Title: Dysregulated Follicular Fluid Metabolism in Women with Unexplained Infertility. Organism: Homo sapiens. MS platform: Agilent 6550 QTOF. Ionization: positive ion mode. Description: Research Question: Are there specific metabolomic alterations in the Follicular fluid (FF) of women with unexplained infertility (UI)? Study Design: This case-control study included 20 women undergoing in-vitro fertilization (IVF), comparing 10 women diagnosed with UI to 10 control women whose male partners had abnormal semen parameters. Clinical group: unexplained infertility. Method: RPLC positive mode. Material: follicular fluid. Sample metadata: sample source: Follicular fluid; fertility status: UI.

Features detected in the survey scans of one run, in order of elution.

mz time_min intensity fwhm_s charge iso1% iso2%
545.414 10.30 2.0e4 22 - - -
470.416 10.30 1.8e4 21 1 43 -
589.442 10.30 1.7e4 25 - - -
603.518 10.30 1.7e4 18 - - -
460.267 10.30 1.5e4 64 1 36 -
645.492 10.30 1.5e4 25 1 52 -
640.549 10.34 5.4e5 18 1 40 -
638.532 10.34 1.6e5 25 1 39 -
617.472 10.34 1.1e5 18 - - -
480.438 10.34 6.7e4 18 1 29 -
612.516 10.34 6.0e4 25 1 37 -
595.494 10.34 4.6e4 22 - - -
591.458 10.34 3.7e4 25 - - -
417.370 10.34 3.5e4 21 1 28 -
558.462 10.34 3.4e4 25 - - -
626.532 10.34 2.9e4 15 1 34 -
313.272 10.34 2.2e4 31 - - -
366.370 10.34 2.1e4 22 1 27 -
297.239 10.34 2.1e4 25 - - -
337.343 10.34 1.9e4 21 - - -
610.501 10.34 1.9e4 19 - - -
549.449 10.34 1.6e4 25 - - -
574.458 10.34 1.5e4 24 - - -
642.564 10.40 7.3e5 18 1 41 9
619.489 10.40 1.9e5 18 - - -
369.350 10.40 1.3e5 24 1 27 -
577.478 10.40 1.1e5 28 1 41 -
279.231 10.40 1.0e5 31 1 18 -
614.531 10.40 7.1e4 24 1 40 -
516.424 10.40 6.8e4 21 1 33 9
281.246 10.40 6.1e4 22 1 21 -
557.453 10.40 4.8e4 22 - - -
579.492 10.40 4.6e4 24 1 43 -
618.496 10.40 4.6e4 12 - - -
594.502 10.40 4.5e4 22 - - -
263.236 10.40 4.0e4 25 1 21 -
628.546 10.40 3.9e4 18 1 38 -
409.380 10.40 3.6e4 24 1 32 -
573.448 10.40 3.2e4 18 - - -
327.251 10.40 2.3e4 24 - - -
245.225 10.40 2.3e4 25 - - -
419.384 10.40 2.2e4 28 1 27 -
251.199 10.40 2.1e4 37 - - -
488.393 10.40 1.5e4 22 1 45 -
620.521 10.45 2.9e5 18 1 36 -
596.521 10.45 1.3e5 18 1 42 -
575.465 10.45 8.3e4 24 - - -
559.469 10.45 6.9e4 24 1 38 -
385.344 10.45 6.9e4 18 1 29 -
647.509 10.45 6.2e4 21 1 42 16
533.452 10.45 3.7e4 18 1 41 24
482.453 10.45 3.5e4 21 1 31 -
447.346 10.45 3.2e4 18 1 30 -
570.503 10.45 3.2e4 24 1 37 -
602.526 10.45 2.8e4 12 - - -
597.446 10.45 2.5e4 21 1 44 -
437.395 10.45 2.4e4 21 1 32 -
609.277 10.45 2.3e4 56 1 35 -
551.465 10.45 2.2e4 15 1 49 -
670.557 10.45 2.0e4 21 1 39 -
672.569 10.45 1.9e4 21 - - -
606.504 10.45 1.5e4 18 - - -
395.365 10.45 1.5e4 19 - - -
622.537 10.50 2.6e5 19 1 35 -
492.437 10.50 5.5e4 15 1 36 -
616.547 10.50 5.2e4 24 1 41 -
492.402 10.50 4.6e4 19 1 36 -
372.241 10.50 3.4e4 43 1 29 -
884.602 10.50 2.8e4 15 1 49 -
599.460 10.50 2.4e4 21 - - -
427.389 10.50 1.6e4 27 - - -
673.525 10.55 1.7e5 18 1 38 -
624.551 10.55 9.5e4 18 1 37 26
598.536 10.55 8.2e4 21 1 36 13
368.423 10.55 5.2e4 25 1 30 -
561.484 10.55 4.1e4 24 1 41 13
700.564 10.55 3.3e4 18 - - -
862.620 10.55 3.3e4 18 1 50 -
584.418 10.55 3.3e4 15 - - -
585.426 10.55 3.0e4 18 1 35 -
682.559 10.55 2.7e4 15 1 45 -
590.455 10.55 2.4e4 27 - - -
531.406 10.60 7.0e5 16 1 32 9
429.371 10.60 4.2e5 22 - - -
430.377 10.60 2.7e5 19 - - -
431.384 10.60 1.6e5 16 1 22 -
576.464 10.60 1.5e5 15 - - -
544.455 10.60 1.3e5 18 1 30 -
697.522 10.60 6.7e4 19 1 43 -
583.411 10.60 3.1e4 19 - - -
553.388 10.60 2.4e4 12 1 43 -
604.525 10.60 2.3e4 13 - - -
661.524 10.60 2.1e4 22 1 49 -
165.090 10.60 2.0e4 25 - - -
699.538 10.60 1.9e4 25 - - -
355.282 10.60 1.8e4 19 1 27 -
675.541 10.65 1.6e6 19 1 39 10
723.538 10.65 1.2e5 16 1 42 -
568.424 10.65 1.1e5 16 1 43 10
520.506 10.65 8.3e4 16 1 35 8
